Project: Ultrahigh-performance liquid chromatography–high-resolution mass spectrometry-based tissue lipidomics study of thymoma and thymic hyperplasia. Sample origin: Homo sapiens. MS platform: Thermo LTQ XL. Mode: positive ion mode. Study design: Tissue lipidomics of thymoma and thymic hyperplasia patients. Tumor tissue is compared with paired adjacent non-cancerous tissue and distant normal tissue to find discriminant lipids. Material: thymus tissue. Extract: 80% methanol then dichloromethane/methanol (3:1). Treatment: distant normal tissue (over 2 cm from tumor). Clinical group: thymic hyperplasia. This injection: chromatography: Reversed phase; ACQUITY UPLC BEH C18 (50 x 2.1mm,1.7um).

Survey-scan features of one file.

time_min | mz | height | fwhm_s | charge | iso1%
6.16 | 241.252 | 1.0e5 | 10 | 1 | 14
6.20 | 102.127 | 2.5e5 | 5 | - | -
6.21 | 177.033 | 1.1e5 | 23 | - | -
6.23 | 744.553 | 2.5e5 | 12 | 1 | 36
6.23 | 740.521 | 1.0e5 | 9 | 1 | 33
6.30 | 806.570 | 2.7e6 | 12 | 1 | 52
6.32 | 121.122 | 9.6e4 | 8 | - | -
6.37 | 102.127 | 2.7e5 | 14 | - | -
6.37 | 576.549 | 1.5e5 | 10 | 1 | 29
6.37 | 858.599 | 1.0e5 | 8 | 1 | 39
6.39 | 832.584 | 3.4e5 | 11 | 1 | 46
6.46 | 102.127 | 2.6e5 | 8 | - | -
6.50 | 102.127 | 2.6e5 | 10 | - | -
6.50 | 510.486 | 8.5e4 | 5 | 1 | 19
6.58 | 703.597 | 1.8e5 | 11 | 1 | 42
6.58 | 703.547 | 1.7e5 | 12 | 1 | 34
6.61 | 703.576 | 2.4e7 | 13 | 1 | 43
6.61 | 706.537 | 1.4e6 | 13 | 1 | 31
6.71 | 703.604 | 1.3e5 | 13 | 1 | 42
6.74 | 764.523 | 6.0e5 | 8 | 1 | 37
6.74 | 862.623 | 2.4e5 | 8 | 1 | 44
6.74 | 536.502 | 1.6e5 | 7 | 1 | 24
6.80 | 782.602 | 1.7e5 | 13 | 1 | 47
6.80 | 782.531 | 1.6e5 | 7 | 1 | 51
6.83 | 782.570 | 3.2e7 | 12 | 1 | 49
6.83 | 729.590 | 6.4e5 | 12 | 1 | 36
6.85 | 790.533 | 1.1e5 | 12 | 1 | 40
6.88 | 782.543 | 1.8e5 | 5 | - | -
6.92 | 808.584 | 7.8e6 | 13 | 1 | 51
6.97 | 732.554 | 3.9e6 | 23 | 1 | 45
6.97 | 782.536 | 8.3e4 | 6 | 1 | 49
7.00 | 121.122 | 1.2e5 | 39 | - | -
7.01 | 102.127 | 1.6e5 | 11 | 1 | 4
7.11 | 834.599 | 6.6e5 | 12 | 1 | 37
7.11 | 759.609 | 1.0e5 | 13 | - | -
7.12 | 758.499 | 8.6e4 | 13 | 1 | 43
7.15 | 758.570 | 5.2e7 | 14 | 1 | 46
7.15 | 168.462 | 1.1e5 | 8 | - | -
7.15 | 168.573 | 9.9e4 | 6 | - | -
7.17 | 759.547 | 1.5e5 | 13 | 1 | 27
7.18 | 758.482 | 9.9e4 | 9 | 1 | 55
7.20 | 758.505 | 1.1e5 | 11 | 1 | 51
7.21 | 836.540 | 2.1e5 | 19 | - | -
7.23 | 758.600 | 3.3e5 | 16 | 1 | 49
7.23 | 758.539 | 2.8e5 | 14 | 1 | 41
7.26 | 700.571 | 6.6e5 | 11 | 1 | 35
7.29 | 758.612 | 1.4e5 | 13 | - | -
7.30 | 784.584 | 1.3e7 | 15 | 1 | 49
7.32 | 740.523 | 2.0e6 | 12 | 1 | 42
7.38 | 792.586 | 1.6e5 | 12 | 1 | 42
7.39 | 705.590 | 3.7e6 | 14 | 1 | 44
7.39 | 102.127 | 1.6e5 | 12 | - | -
7.41 | 766.538 | 1.4e6 | 12 | 1 | 44
7.42 | 818.602 | 9.5e4 | 12 | 1 | 44
7.50 | 100.512 | 1.8e5 | 6 | - | -
7.52 | 100.623 | 9.6e4 | 12 | - | -
7.54 | 904.591 | 3.2e6 | 13 | 1 | 53
7.58 | 808.584 | 8.5e5 | 20 | 1 | 43
7.65 | 720.553 | 9.1e5 | 13 | 1 | 40
7.65 | 784.616 | 8.4e4 | 15 | 1 | 44
7.66 | 717.590 | 7.8e5 | 13 | 1 | 39
7.68 | 784.585 | 1.3e7 | 15 | 1 | 49
7.70 | 716.522 | 1.4e6 | 13 | 1 | 41
7.78 | 102.127 | 1.6e5 | 13 | - | -
7.78 | 766.557 | 1.0e5 | 11 | 1 | 37
7.79 | 746.569 | 8.7e5 | 15 | 1 | 38
7.81 | 810.600 | 2.7e6 | 15 | 1 | 51
7.81 | 742.538 | 1.1e6 | 13 | 1 | 44
7.81 | 812.543 | 6.0e5 | 17 | 1 | 39
7.84 | 838.557 | 2.1e5 | 14 | 1 | 41
7.86 | 796.584 | 8.5e5 | 12 | 1 | 43
7.86 | 880.588 | 1.1e5 | 12 | 1 | 36
7.90 | 102.127 | 2.1e5 | 4 | - | -
7.90 | 121.122 | 1.2e5 | 22 | - | -
7.95 | 610.183 | 2.9e6 | 13 | 1 | 57
8.00 | 568.565 | 3.2e5 | 11 | 1 | 28
8.05 | 768.590 | 3.0e6 | 15 | 1 | 49
8.07 | 756.553 | 1.5e5 | 11 | 1 | 36
8.08 | 794.605 | 2.7e6 | 15 | 1 | 52
8.08 | 837.617 | 1.2e5 | 14 | 1 | 20
8.10 | 102.127 | 1.9e5 | 7 | - | -
8.13 | 766.538 | 2.2e5 | 13 | 1 | 36
8.18 | 788.544 | 8.6e5 | 23 | 1 | 41
8.22 | 718.573 | 1.3e5 | 25 | 1 | 34
8.23 | 743.541 | 2.4e5 | 12 | 1 | 13
8.25 | 772.585 | 1.3e6 | 15 | 1 | 47
8.32 | 810.601 | 2.3e6 | 17 | 1 | 51
8.32 | 834.601 | 1.7e6 | 14 | 1 | 54
8.37 | 268.300 | 1.1e5 | 13 | 1 | 14
8.38 | 768.554 | 3.6e5 | 14 | 1 | 40
8.42 | 680.480 | 1.0e6 | 13 | 1 | 44
8.42 | 754.536 | 1.1e5 | 13 | 1 | 40
8.43 | 708.511 | 2.1e6 | 14 | 1 | 48
8.48 | 744.590 | 2.1e6 | 16 | 1 | 46
8.48 | 906.605 | 1.8e5 | 12 | 1 | 41
8.52 | 102.127 | 2.3e5 | 27 | 1 | 5
8.53 | 770.605 | 1.0e6 | 16 | 1 | 45
8.58 | 102.127 | 2.4e5 | 13 | 1 | 5
8.67 | 583.576 | 3.3e5 | 7 | 1 | 33
8.70 | 538.518 | 1.1e6 | 12 | 1 | 36
8.73 | 814.558 | 6.0e5 | 16 | 1 | 32
8.73 | 734.593 | 1.6e5 | 5 | - | -
8.81 | 734.570 | 3.1e7 | 15 | 1 | 45
8.81 | 735.538 | 8.5e4 | 13 | 1 | 28
8.84 | 735.594 | 1.2e5 | 11 | 1 | 16
8.85 | 731.608 | 3.4e6 | 16 | 1 | 44
8.87 | 734.538 | 1.9e5 | 15 | 1 | 42
8.91 | 760.561 | 3.0e5 | 7 | - | -
8.93 | 792.552 | 5.5e5 | 11 | 1 | 39
8.94 | 760.585 | 4.3e7 | 21 | 1 | 47
8.94 | 761.611 | 1.3e5 | 9 | - | -
8.94 | 768.549 | 1.1e5 | 15 | 1 | 41
8.97 | 760.636 | 9.3e4 | 13 | 1 | 44
8.97 | 760.662 | 9.1e4 | 17 | 1 | 40
8.99 | 760.553 | 2.4e5 | 13 | - | -
9.03 | 760.625 | 1.9e5 | 16 | - | -
9.03 | 810.630 | 1.4e5 | 15 | 1 | 47
9.03 | 810.563 | 1.3e5 | 15 | 1 | 52
9.06 | 810.600 | 2.2e7 | 17 | 1 | 53
9.06 | 836.615 | 1.0e6 | 17 | 1 | 44
9.08 | 770.602 | 1.1e5 | 16 | 1 | 47
9.11 | 760.559 | 1.8e5 | 8 | 1 | 34
9.11 | 810.640 | 1.4e5 | 13 | 1 | 51
9.11 | 810.571 | 1.4e5 | 13 | 1 | 62
9.12 | 634.539 | 3.1e5 | 15 | 1 | 28
9.14 | 757.622 | 1.8e5 | 14 | 1 | 37
9.24 | 102.127 | 1.5e5 | 11 | - | -
9.34 | 102.127 | 1.7e5 | 11 | 1 | 5
9.41 | 813.617 | 6.7e5 | 19 | 1 | 20
9.45 | 786.640 | 1.8e5 | 16 | - | -
9.45 | 786.520 | 9.0e4 | 9 | 1 | 44
9.46 | 786.579 | 2.9e5 | 13 | 1 | 54
9.46 | 786.672 | 9.7e4 | 15 | - | -
9.46 | 786.526 | 9.5e4 | 15 | 1 | 42
9.48 | 786.550 | 9.8e4 | 13 | 1 | 50
9.51 | 786.601 | 3.6e7 | 19 | 1 | 49
9.52 | 840.571 | 1.9e5 | 21 | 1 | 47
9.54 | 786.553 | 1.1e5 | 10 | 1 | 50
9.57 | 786.650 | 8.9e4 | 17 | 1 | 47
9.61 | 102.127 | 1.3e5 | 11 | - | -
9.63 | 748.585 | 6.4e5 | 26 | 1 | 37
9.66 | 718.538 | 1.2e6 | 17 | 1 | 40
9.74 | 768.555 | 1.0e7 | 16 | 1 | 48
9.75 | 794.567 | 5.2e5 | 13 | 1 | 39
9.75 | 102.127 | 1.4e5 | 6 | - | -
9.80 | 121.122 | 1.3e5 | 82 | - | -
9.83 | 102.127 | 1.7e5 | 4 | - | -
9.84 | 796.619 | 3.3e5 | 13 | 1 | 35
9.89 | 733.621 | 4.0e5 | 16 | 1 | 38
9.91 | 102.127 | 1.9e5 | 3 | - | -
9.99 | 102.127 | 2.2e5 | 16 | 1 | 5
10.06 | 836.614 | 2.6e5 | 16 | 1 | 42
10.16 | 748.584 | 5.8e5 | 17 | 1 | 38
10.17 | 684.203 | 2.2e6 | 16 | 1 | 65
10.17 | 838.629 | 2.3e5 | 22 | 1 | 38
10.19 | 812.617 | 1.1e7 | 17 | 1 | 51
10.20 | 744.554 | 3.6e6 | 16 | 1 | 45
10.20 | 121.122 | 1.4e5 | 19 | - | -
10.24 | 745.618 | 1.0e5 | 14 | - | -
10.27 | 790.559 | 2.0e6 | 31 | 1 | 45
10.31 | 774.601 | 1.1e6 | 21 | 1 | 44
10.31 | 121.122 | 1.3e5 | 9 | - | -
10.45 | 720.590 | 2.2e6 | 19 | 1 | 46
10.53 | 746.606 | 4.4e6 | 23 | 1 | 47
10.61 | 102.127 | 2.2e5 | 5 | - | -
10.65 | 754.572 | 1.1e5 | 15 | 1 | 34
10.66 | 796.621 | 9.2e5 | 21 | 1 | 48
10.68 | 102.127 | 2.2e5 | 4 | - | -
10.73 | 772.621 | 4.2e5 | 22 | 1 | 44
10.75 | 102.127 | 2.5e5 | 10 | - | -
10.75 | 596.596 | 2.2e5 | 14 | 1 | 36
10.75 | 177.033 | 9.7e4 | 61 | - | -
10.83 | 794.569 | 3.1e5 | 15 | 1 | 38
10.92 | 770.570 | 2.0e6 | 17 | 1 | 47
10.94 | 102.127 | 2.4e5 | 8 | - | -
10.94 | 800.614 | 9.3e4 | 17 | 1 | 42
11.03 | 838.632 | 1.1e6 | 19 | 1 | 52
11.03 | 102.127 | 2.6e5 | 10 | - | -
11.03 | 550.554 | 1.2e5 | 14 | 1 | 26
11.03 | 121.122 | 1.1e5 | 18 | - | -
11.08 | 177.033 | 9.7e4 | 12 | - | -
11.11 | 102.127 | 2.6e5 | 5 | - | -
11.15 | 102.127 | 2.7e5 | 11 | - | -
11.22 | 177.033 | 9.5e4 | 5 | - | -
11.26 | 638.570 | 6.0e5 | 18 | 1 | 41
11.26 | 773.624 | 1.8e5 | 19 | - | -
11.29 | 610.539 | 6.3e5 | 18 | 1 | 41
11.29 | 102.127 | 2.7e5 | 4 | 1 | 6
11.31 | 102.127 | 2.8e5 | 8 | 1 | 6
11.31 | 177.033 | 1.0e5 | 16 | - | -
11.31 | 118.086 | 8.8e4 | 38 | - | -
11.33 | 174.160 | 8.3e4 | 11 | - | -
11.35 | 102.127 | 2.8e5 | 4 | - | -
11.42 | 636.555 | 8.0e5 | 17 | 1 | 42
11.42 | 121.122 | 1.0e5 | 14 | - | -
11.44 | 664.587 | 6.5e5 | 17 | 1 | 43
11.47 | 102.127 | 2.7e5 | 6 | - | -
11.51 | 102.127 | 2.4e5 | 28 | - | -
11.51 | 786.655 | 1.0e5 | 19 | - | -
11.66 | 762.601 | 4.5e6 | 20 | 1 | 47
11.66 | 121.122 | 1.3e5 | 16 | - | -
11.68 | 566.549 | 1.1e5 | 13 | 1 | 29
11.74 | 759.639 | 1.5e6 | 20 | 1 | 46
11.77 | 796.584 | 6.8e5 | 17 | 1 | 42
11.84 | 788.617 | 1.1e7 | 24 | 1 | 49
11.89 | 811.668 | 2.6e6 | 22 | 1 | 52
11.90 | 102.127 | 1.8e5 | 7 | - | -
12.00 | 785.655 | 9.6e5 | 21 | 1 | 47
12.02 | 121.122 | 1.2e5 | 12 | - | -
12.03 | 102.127 | 2.2e5 | 5 | - | -
12.08 | 102.127 | 2.2e5 | 4 | - | -
12.10 | 177.033 | 9.5e4 | 8 | - | -
12.17 | 814.631 | 8.3e5 | 45 | 1 | 51
12.24 | 102.127 | 2.8e5 | 4 | - | -
12.24 | 177.033 | 9.8e4 | 9 | - | -
12.30 | 102.127 | 2.9e5 | 5 | - | -
12.35 | 177.033 | 1.0e5 | 6 | - | -
12.39 | 174.160 | 8.7e4 | 7 | - | -
12.41 | 102.127 | 3.2e5 | 6 | - | -
12.48 | 177.033 | 1.0e5 | 14 | - | -
12.48 | 121.122 | 1.0e5 | 4 | - | -
12.48 | 118.086 | 8.4e4 | 4 | - | -
12.50 | 102.127 | 3.1e5 | 7 | - | -
12.54 | 121.122 | 1.0e5 | 7 | - | -
12.68 | 772.584 | 1.4e5 | 17 | 1 | 35
12.68 | 121.122 | 1.1e5 | 10 | - | -
12.70 | 746.569 | 2.1e6 | 20 | 1 | 46
12.72 | 102.127 | 2.7e5 | 4 | - | -
12.76 | 121.122 | 1.2e5 | 10 | - | -
12.94 | 177.033 | 1.0e5 | 8 | - | -
12.97 | 118.086 | 8.6e4 | 13 | - | -
12.99 | 102.127 | 3.2e5 | 16 | - | -
12.99 | 177.033 | 1.1e5 | 6 | - | -
13.03 | 121.122 | 1.0e5 | 13 | - | -
13.12 | 121.122 | 1.1e5 | 11 | - | -
13.12 | 118.086 | 8.7e4 | 12 | - | -
13.16 | 102.127 | 3.2e5 | 4 | - | -
13.18 | 799.668 | 1.5e5 | 19 | 1 | 39
13.29 | 831.694 | 1.5e5 | 20 | 1 | 38
13.31 | 102.127 | 3.3e5 | 16 | - | -
13.31 | 174.160 | 8.3e4 | 8 | - | -
13.35 | 102.127 | 3.2e5 | 6 | - | -
13.40 | 758.222 | 1.2e6 | 20 | 1 | 73
13.40 | 786.252 | 1.5e5 | 15 | 1 | 60
13.44 | 773.651 | 9.8e4 | 21 | 1 | 31
13.61 | 102.127 | 3.3e5 | 9 | 1 | 7
13.62 | 121.122 | 9.5e4 | 9 | - | -
13.62 | 174.160 | 8.3e4 | 10 | - | -
13.77 | 102.127 | 3.3e5 | 13 | - | -
13.77 | 799.668 | 3.1e5 | 20 | 1 | 41
13.79 | 748.621 | 3.9e5 | 20 | 1 | 39
13.83 | 118.085 | 8.7e4 | 9 | - | -
13.86 | 690.602 | 2.3e5 | 12 | 1 | 41
13.88 | 662.571 | 2.3e5 | 12 | 1 | 38
13.90 | 774.636 | 2.2e5 | 15 | 1 | 37
13.94 | 640.586 | 3.0e5 | 12 | 1 | 37
13.94 | 121.122 | 1.4e5 | 12 | - | -
13.95 | 612.555 | 2.7e5 | 11 | 1 | 36
14.01 | 102.127 | 3.1e5 | 6 | - | -
14.02 | 638.571 | 3.7e5 | 11 | 1 | 40
14.02 | 624.627 | 1.5e5 | 10 | 1 | 28
14.04 | 666.602 | 3.7e5 | 16 | 1 | 36
14.04 | 121.122 | 1.8e5 | 6 | - | -
14.04 | 429.404 | 1.2e5 | 129 | 1 | 19
14.08 | 102.127 | 3.3e5 | 7 | - | -
14.11 | 828.690 | 1.2e5 | 7 | 1 | 35
14.13 | 436.341 | 1.1e5 | 92 | 1 | 18
14.15 | 102.127 | 3.3e5 | 16 | - | -
14.15 | 578.585 | 3.1e5 | 8 | 1 | 38
14.15 | 623.643 | 1.1e5 | 7 | 1 | 30
14.25 | 813.653 | 1.0e5 | 11 | - | -
14.25 | 813.723 | 9.3e4 | 11 | 1 | 26
14.29 | 813.685 | 1.5e7 | 10 | 1 | 53
14.30 | 972.732 | 1.7e5 | 7 | 1 | 48
14.32 | 816.646 | 4.1e5 | 12 | 1 | 40
14.32 | 121.122 | 2.3e5 | 17 | - | -
14.32 | 790.632 | 2.1e5 | 7 | 1 | 36
14.35 | 842.659 | 1.0e5 | 10 | 1 | 48
14.37 | 787.669 | 5.3e6 | 9 | 1 | 50
14.37 | 826.672 | 8.9e4 | 8 | 1 | 45
14.40 | 646.612 | 4.4e5 | 8 | 1 | 43
14.40 | 839.697 | 1.3e5 | 8 | 1 | 43
14.41 | 691.669 | 1.4e5 | 7 | 1 | 31
14.45 | 620.596 | 3.2e5 | 7 | 1 | 40
14.45 | 121.122 | 2.4e5 | 4 | - | -
14.45 | 665.653 | 9.6e4 | 6 | 1 | 35
14.46 | 504.512 | 3.0e5 | 12 | 1 | 31
14.48 | 102.127 | 3.0e5 | 4 | - | -
14.48 | 609.627 | 1.4e5 | 16 | 1 | 34
14.51 | 177.033 | 1.3e5 | 82 | - | -
14.55 | 800.615 | 1.4e5 | 7 | 1 | 34
14.56 | 708.613 | 7.0e5 | 7 | 1 | 46
14.56 | 810.681 | 5.7e5 | 6 | 1 | 47
14.56 | 680.581 | 3.7e5 | 6 | 1 | 37
14.56 | 121.122 | 2.7e5 | 14 | - | -
14.58 | 774.599 | 1.9e5 | 7 | 1 | 32
14.60 | 102.127 | 3.2e5 | 6 | - | -
14.60 | 734.628 | 1.7e5 | 6 | 1 | 36
14.63 | 815.699 | 7.6e5 | 7 | 1 | 46
14.63 | 784.665 | 1.3e5 | 6 | 1 | 35
14.70 | 832.241 | 1.9e6 | 7 | 1 | 83
14.70 | 827.699 | 2.6e5 | 9 | 1 | 35
14.70 | 860.270 | 2.0e5 | 5 | 1 | 65
14.73 | 102.127 | 3.4e5 | 5 | - | -
14.77 | 801.684 | 1.8e6 | 7 | 1 | 51
14.77 | 102.127 | 3.5e5 | 11 | - | -
14.77 | 878.698 | 1.7e5 | 6 | 1 | 41
14.77 | 846.619 | 1.2e5 | 10 | 1 | 34
14.80 | 121.122 | 2.8e5 | 8 | - | -
14.82 | 634.611 | 1.3e5 | 6 | 1 | 31
14.83 | 102.127 | 3.6e5 | 4 | - | -
14.83 | 642.601 | 1.0e5 | 8 | 1 | 26
14.89 | 102.127 | 3.8e5 | 12 | - | -
14.89 | 121.122 | 2.8e5 | 5 | - | -
14.89 | 177.033 | 1.4e5 | 20 | - | -
14.89 | 640.585 | 1.1e5 | 6 | 1 | 29
14.89 | 854.697 | 9.2e4 | 8 | 1 | 44
14.92 | 632.632 | 2.6e5 | 6 | 1 | 37
14.92 | 677.690 | 8.5e4 | 6 | 1 | 35
14.95 | 606.617 | 6.3e5 | 6 | 1 | 42
14.95 | 102.127 | 3.6e5 | 5 | - | -
14.95 | 177.033 | 1.4e5 | 83 | - | -
14.95 | 790.558 | 1.2e5 | 11 | 1 | 30
14.97 | 651.675 | 2.1e5 | 6 | 1 | 35
15.02 | 841.714 | 2.6e5 | 7 | 1 | 43
15.04 | 648.628 | 7.8e5 | 10 | 1 | 46
15.04 | 102.127 | 3.3e5 | 4 | - | -
15.04 | 693.686 | 2.6e5 | 9 | 1 | 38
15.04 | 772.272 | 1.1e5 | 11 | 1 | 56
15.07 | 815.700 | 4.0e6 | 8 | 1 | 53
15.11 | 682.597 | 2.8e5 | 6 | 1 | 32
15.11 | 736.643 | 1.6e5 | 7 | 1 | 34
15.12 | 710.628 | 4.3e5 | 7 | 1 | 43
15.12 | 708.611 | 9.2e4 | 8 | 1 | 33
15.14 | 121.122 | 3.3e5 | 5 | - | -
15.17 | 532.543 | 2.6e5 | 9 | 1 | 28
15.17 | 637.659 | 1.3e5 | 9 | 1 | 31
15.21 | 906.260 | 1.2e6 | 6 | 1 | 85
15.21 | 934.288 | 1.5e5 | 6 | 1 | 78
15.22 | 102.127 | 4.0e5 | 13 | - | -
15.29 | 102.127 | 4.3e5 | 4 | - | -
15.31 | 932.789 | 1.1e5 | 9 | 1 | 42
15.34 | 102.127 | 4.1e5 | 11 | - | -
15.38 | 102.127 | 4.0e5 | 5 | - | -
15.38 | 118.085 | 1.0e5 | 91 | - | -
15.41 | 642.601 | 1.2e5 | 10 | 1 | 25
15.41 | 916.794 | 1.2e5 | 11 | 1 | 54
15.48 | 121.122 | 3.3e5 | 4 | - | -
15.50 | 846.291 | 2.1e5 | 7 | 1 | 77
15.50 | 634.648 | 2.1e5 | 6 | 1 | 37
15.52 | 121.122 | 3.6e5 | 4 | - | -
15.53 | 764.675 | 1.7e5 | 6 | 1 | 41
15.53 | 738.658 | 9.9e4 | 8 | 1 | 32
15.55 | 102.127 | 4.2e5 | 4 | - | -
15.55 | 736.643 | 1.1e5 | 7 | 1 | 32
15.58 | 980.278 | 7.9e5 | 6 | 1 | 94
15.58 | 1008.306 | 9.2e4 | 6 | 1 | 91
15.64 | 934.805 | 9.2e4 | 8 | 1 | 47
15.67 | 103.111 | 8.4e4 | 84 | - | -
15.69 | 102.127 | 4.5e5 | 6 | - | -
15.71 | 121.122 | 3.5e5 | 5 | - | -
15.71 | 118.086 | 1.0e5 | 11 | - | -
15.72 | 918.810 | 1.5e5 | 10 | 1 | 49
15.77 | 102.127 | 4.5e5 | 6 | - | -
15.86 | 920.311 | 2.7e5 | 7 | 1 | 90
15.90 | 1054.297 | 4.8e5 | 5 | 1 | 103
15.90 | 102.127 | 4.6e5 | 9 | 1 | 7
15.91 | 121.122 | 4.1e5 | 10 | - | -
15.91 | 766.690 | 1.5e5 | 8 | 1 | 37
15.91 | 738.659 | 1.1e5 | 8 | 1 | 36
15.91 | 132.101 | 9.9e4 | 152 | - | -
15.95 | 792.706 | 2.9e5 | 8 | 1 | 42
15.96 | 764.676 | 2.3e5 | 7 | 1 | 43
15.98 | 102.127 | 4.7e5 | 9 | - | -
16.02 | 102.127 | 4.4e5 | 4 | - | -
16.02 | 844.738 | 3.5e5 | 6 | 1 | 51
16.02 | 816.707 | 3.0e5 | 6 | 1 | 46
16.02 | 818.722 | 1.8e5 | 10 | 1 | 40
16.02 | 790.691 | 1.6e5 | 11 | 1 | 35
16.03 | 121.122 | 4.0e5 | 5 | - | -
16.07 | 102.127 | 4.6e5 | 6 | - | -
16.09 | 842.722 | 2.1e5 | 7 | 1 | 43
16.09 | 870.753 | 2.1e5 | 6 | 1 | 43
16.12 | 868.739 | 3.3e5 | 9 | 1 | 53
16.14 | 894.755 | 1.1e6 | 7 | 1 | 62
16.14 | 922.786 | 8.5e5 | 7 | 1 | 64
16.16 | 994.329 | 2.0e5 | 7 | 1 | 87
16.17 | 1129.315 | 2.3e5 | 5 | 1 | 97
16.17 | 1128.315 | 1.9e5 | 6 | - | -
16.19 | 829.707 | 4.5e5 | 6 | 1 | 52
16.19 | 892.775 | 2.9e5 | 5 | 1 | 51
16.21 | 102.127 | 5.1e5 | 10 | - | -
16.22 | 121.122 | 4.0e5 | 8 | - | -
16.28 | 102.127 | 4.7e5 | 4 | - | -
16.29 | 766.692 | 2.9e5 | 9 | 1 | 41
16.29 | 794.722 | 2.8e5 | 7 | 1 | 41
16.29 | 948.799 | 1.1e5 | 6 | 1 | 52
16.31 | 102.127 | 4.8e5 | 14 | - | -
16.31 | 920.769 | 1.8e5 | 7 | 1 | 56
16.31 | 740.675 | 8.3e4 | 7 | 1 | 36
